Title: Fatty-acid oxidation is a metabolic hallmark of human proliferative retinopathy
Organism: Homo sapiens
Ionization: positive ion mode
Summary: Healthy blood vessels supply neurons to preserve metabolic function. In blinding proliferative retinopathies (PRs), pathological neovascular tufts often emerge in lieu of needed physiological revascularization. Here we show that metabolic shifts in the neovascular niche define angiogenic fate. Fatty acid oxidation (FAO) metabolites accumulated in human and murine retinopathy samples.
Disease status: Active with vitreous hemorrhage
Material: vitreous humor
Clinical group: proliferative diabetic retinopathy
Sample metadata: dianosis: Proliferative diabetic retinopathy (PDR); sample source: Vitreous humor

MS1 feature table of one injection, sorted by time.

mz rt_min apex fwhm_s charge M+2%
302.102 2.67 4.3e5 16 - -
196.060 2.67 4.2e5 14 - -
225.042 2.67 2.4e5 9 - -
185.050 2.67 1.6e5 40 - -
206.051 2.69 3.0e5 25 - -
298.274 2.70 1.7e5 8 - -
158.117 2.70 1.6e5 46 - -
301.118 2.71 5.2e5 23 - -
121.028 2.72 1.5e6 13 1 -
188.128 2.72 3.6e5 12 1 -
245.173 2.72 1.5e5 9 - -
189.076 2.73 1.4e6 24 - -
266.102 2.73 1.2e6 19 1 -
273.168 2.73 6.6e5 9 - -
142.123 2.73 4.6e5 12 - -
171.065 2.73 3.1e5 27 - -
199.168 2.73 2.2e5 7 - -
319.129 2.73 1.9e5 21 1 -
124.112 2.73 1.8e5 10 - -
242.126 2.73 1.7e5 9 - -
216.196 2.73 1.3e5 8 - -
111.044 2.74 3.5e5 28 - -
125.096 2.74 3.1e5 17 - -
152.107 2.74 2.0e5 11 - -
135.080 2.74 6.4e5 14 - -
123.080 2.74 2.3e5 6 - -
129.054 2.75 8.5e5 23 - -
206.102 2.75 4.6e5 22 - -
141.018 2.75 1.8e5 8 - -
190.079 2.75 1.2e5 20 - -
299.149 2.76 1.6e5 15 - -
177.039 2.77 1.5e5 10 - -
174.112 2.78 4.3e5 14 1 -
130.050 2.78 2.9e5 20 - -
213.160 2.78 1.3e5 14 - -
151.039 2.78 1.3e5 15 - -
208.072 2.79 9.3e5 12 1 -
165.076 2.80 2.4e5 13 - -
142.025 2.81 7.9e5 83 - -
190.061 2.81 1.7e5 12 - -
